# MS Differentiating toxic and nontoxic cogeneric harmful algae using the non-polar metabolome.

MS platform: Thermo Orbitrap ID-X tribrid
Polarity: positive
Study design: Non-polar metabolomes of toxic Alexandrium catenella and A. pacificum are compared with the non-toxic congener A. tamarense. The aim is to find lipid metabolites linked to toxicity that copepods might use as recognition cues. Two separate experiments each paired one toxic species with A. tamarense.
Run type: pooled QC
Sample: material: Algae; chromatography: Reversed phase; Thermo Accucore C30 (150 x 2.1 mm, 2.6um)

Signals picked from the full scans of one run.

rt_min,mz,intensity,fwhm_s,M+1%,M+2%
6.42,967.579,1.4e7,4,78,22
6.46,832.241,2.6e7,4,80,53
6.47,591.496,5.5e6,3,33,7
6.47,1186.018,5.8e6,3,75,33
6.48,612.556,2.6e7,3,40,8
6.48,391.284,4.8e6,6,25,4
6.49,509.540,1.4e7,4,37,6
6.49,617.512,1.3e7,3,39,8
6.49,1130.295,5.4e6,4,110,94
6.50,738.603,1.8e7,4,53,15
6.50,1212.034,7.3e6,4,91,35
6.53,926.744,2.8e8,3,63,22
6.54,890.666,2.6e7,4,65,25
6.54,764.619,6.7e6,4,49,14
6.56,1368.383,1.1e7,3,130,-
6.58,880.645,4.2e7,3,61,21
6.58,908.677,5.0e6,4,71,17
6.58,910.713,4.3e7,3,62,19
6.58,698.608,6.6e6,4,42,12
6.61,916.724,6.4e6,4,59,18
6.61,986.802,5.9e6,3,69,21
6.65,966.739,1.8e7,3,60,19
6.65,1036.818,1.3e7,4,70,25
6.65,1050.833,8.5e6,4,71,25
6.66,992.755,8.0e6,3,65,26
6.66,1062.833,5.3e6,3,73,26
6.68,1094.754,3.2e7,3,71,23
6.69,830.630,9.0e6,4,60,19
6.70,906.661,4.5e7,4,64,20
6.70,1443.403,1.7e7,3,111,83
6.70,1442.402,1.2e7,3,-,-
6.70,906.260,2.6e7,3,83,53
6.73,912.729,6.3e8,4,63,21
6.73,887.569,1.1e7,4,64,25
6.74,934.711,6.4e6,4,58,17
6.75,866.708,8.1e6,4,57,13
6.75,936.786,5.6e6,3,61,21
6.76,892.724,7.4e6,4,58,18
6.76,962.802,4.7e6,4,64,22
6.77,882.661,1.1e8,3,64,20
6.77,903.564,9.9e6,3,59,20
6.77,952.739,8.0e6,3,65,21
6.77,1094.787,5.6e6,4,83,30
6.78,714.603,1.2e7,4,57,13
6.79,1516.421,1.6e7,3,-,-
6.80,932.676,4.4e8,3,67,23
6.80,908.677,3.9e7,3,63,20
6.80,1517.421,2.5e7,3,110,93
6.80,1002.755,2.3e7,4,71,29
6.80,1016.770,1.5e7,3,86,28
6.80,920.677,7.9e6,3,69,-
6.80,960.707,7.7e6,4,80,27
6.80,937.631,7.5e6,4,66,-
6.81,1144.802,3.0e7,3,83,30
6.81,950.744,6.3e6,6,61,-
6.81,854.745,6.1e6,3,47,15
6.81,1278.333,5.5e6,6,113,-
6.82,887.568,7.7e6,4,67,24
6.82,906.718,4.9e6,6,65,23
6.83,614.572,5.9e6,3,41,-
6.85,980.278,4.3e7,3,91,69
6.85,1007.289,6.1e6,4,87,64
6.86,884.676,1.1e8,3,62,21
6.86,1000.760,9.3e6,7,67,28
6.86,954.755,8.2e6,3,77,19
6.86,968.770,6.1e6,3,68,16
6.87,1590.440,1.4e7,3,153,-
6.87,1122.785,1.3e7,4,73,27
6.88,1004.770,1.4e7,4,76,31
6.89,934.692,2.4e8,4,70,24
6.89,1018.786,8.4e6,4,81,27
6.89,922.692,5.2e6,4,68,26
6.90,832.645,2.1e8,3,60,16
6.90,902.723,1.8e7,3,68,20
6.90,916.739,9.7e6,4,68,-
6.90,939.647,5.2e6,5,57,-
6.91,858.661,1.2e7,4,58,9
6.91,837.600,5.5e6,4,66,20
6.93,871.573,1.6e7,4,56,17
6.93,932.734,9.7e6,6,56,-
6.94,1664.458,8.7e6,3,160,-
6.95,884.677,4.8e7,4,65,-
6.95,910.692,2.9e7,4,68,21
6.95,926.745,7.0e6,7,55,15
6.96,960.708,9.5e7,3,70,24
6.97,936.708,6.8e7,7,68,22
6.98,1054.297,3.5e7,3,103,79
6.98,920.755,1.3e7,4,57,17
6.98,894.739,8.9e6,4,55,17
6.98,990.833,8.9e6,4,63,27
6.98,840.729,7.7e6,4,51,15
6.98,964.817,6.2e6,4,68,22
6.98,918.755,5.2e6,3,65,-
6.98,1082.309,4.9e6,3,66,53
6.99,834.661,9.2e7,3,62,19
6.99,904.739,7.9e6,3,68,19
6.99,1004.849,6.2e6,3,64,25
7.00,860.676,7.6e6,3,57,-
7.00,839.616,4.8e6,3,42,-
7.01,1739.478,9.9e6,4,134,-
7.02,782.666,5.7e6,3,60,17
7.02,1738.477,5.6e6,4,-,-
7.03,858.661,1.1e7,3,59,-
7.03,912.708,3.4e7,4,68,21
7.03,888.699,8.1e6,4,23,-
7.04,1072.802,9.9e6,4,73,25
7.05,962.723,1.1e8,4,68,25
7.05,986.723,1.0e8,3,69,26
7.05,1032.802,6.7e6,3,65,24
7.05,1056.802,5.4e6,3,78,31
7.06,1098.818,9.7e6,4,80,28
7.06,974.723,6.1e6,3,79,28
7.08,836.677,2.5e7,3,61,-
7.08,1813.497,8.4e6,4,128,-
7.08,1224.865,5.3e6,4,97,44
7.10,1128.316,3.5e7,4,106,102
7.11,889.711,2.2e7,4,30,8
7.13,938.723,1.2e8,3,66,22
7.13,1012.739,1.6e7,3,71,28
7.13,1008.802,8.1e6,3,75,29
7.13,1022.817,5.6e6,3,71,29
7.14,988.739,1.1e8,3,68,26
7.14,1058.817,5.6e6,3,65,32
7.14,880.761,5.0e6,4,55,13
7.15,1886.514,6.2e6,4,170,-
7.16,886.692,4.4e8,4,63,19
7.16,860.677,2.5e8,4,60,15
7.16,956.770,3.5e7,4,66,23
7.16,930.755,2.1e7,4,67,18
7.16,970.786,1.9e7,4,70,26
7.16,944.770,1.3e7,4,63,17
7.16,1729.335,6.4e6,3,132,85
7.16,913.711,6.1e6,4,-,-
7.16,1755.350,5.0e6,3,141,83
7.17,891.647,9.1e6,5,74,28
7.17,865.632,6.0e6,4,53,16
7.17,874.692,5.2e6,4,52,20
7.19,954.776,8.4e6,7,71,-
7.21,964.739,8.0e7,4,69,24
7.22,1202.335,3.3e7,3,111,104
7.22,1084.833,6.2e6,3,74,32
7.23,1014.754,1.6e8,3,74,29
7.23,1961.533,6.2e6,3,132,-
7.23,1098.848,4.8e6,3,79,32
7.25,838.692,6.5e7,4,61,19
7.25,908.770,8.1e6,4,56,24
7.25,786.701,5.9e6,4,57,17
7.25,922.786,4.9e6,4,55,19
7.26,862.692,1.3e8,4,62,17
7.26,972.802,1.3e7,3,62,25
7.26,932.770,1.2e7,3,68,21
7.26,699.596,8.5e6,4,44,9
7.26,893.663,6.1e6,4,78,21
7.26,888.708,2.5e8,3,63,18
7.26,958.786,2.0e7,3,71,24
7.26,946.786,7.4e6,4,70,-
7.27,1534.153,6.1e6,3,109,49
7.27,836.734,5.5e6,3,44,-
7.27,938.781,4.8e6,7,67,20
7.28,786.661,2.1e7,4,57,16
7.29,940.739,6.5e7,4,68,24
7.29,812.677,8.1e6,4,60,16
7.30,990.754,1.1e8,4,72,27
7.30,1060.833,5.3e6,4,82,29
7.32,1040.770,5.0e7,3,78,31
7.33,1276.353,2.4e7,4,126,-
7.33,1016.770,8.5e6,4,69,22
7.35,919.678,8.1e6,4,63,20
7.36,914.723,2.2e8,3,65,21
7.36,864.708,6.6e7,4,57,18
7.36,984.802,1.3e7,3,74,26
7.36,998.817,8.4e6,3,85,26
7.36,934.786,5.8e6,4,65,25
7.37,770.666,7.7e6,4,54,13
7.39,788.677,4.2e7,3,53,15
7.39,1066.786,6.0e6,3,69,26
7.39,858.755,5.6e6,4,52,19
7.40,966.755,2.4e7,8,72,24
7.40,992.770,5.8e6,3,-,-
7.41,840.708,6.9e7,4,57,18
7.41,1042.786,5.4e6,4,74,25
7.42,910.786,7.7e6,4,60,20
7.43,890.723,2.6e8,4,62,20
7.43,960.801,2.2e7,4,76,26
7.43,895.679,7.4e6,5,58,18
7.44,974.817,1.4e7,4,64,25
7.44,945.694,6.1e6,6,-,-
7.45,940.739,3.3e8,4,70,23
7.45,1350.372,2.7e7,4,119,-
7.45,1010.817,2.2e7,4,80,27
7.45,1024.833,1.5e7,4,76,29
7.45,984.802,8.9e6,4,74,-
7.47,888.708,4.7e7,4,62,-
7.47,958.786,5.9e6,3,43,-
7.47,902.723,5.4e6,4,67,18
7.48,1567.038,7.4e6,6,99,49
7.49,814.692,3.7e7,4,56,17
7.49,1404.984,1.7e7,4,100,46
7.50,992.770,4.5e7,3,72,26
7.53,866.723,1.4e8,4,62,19
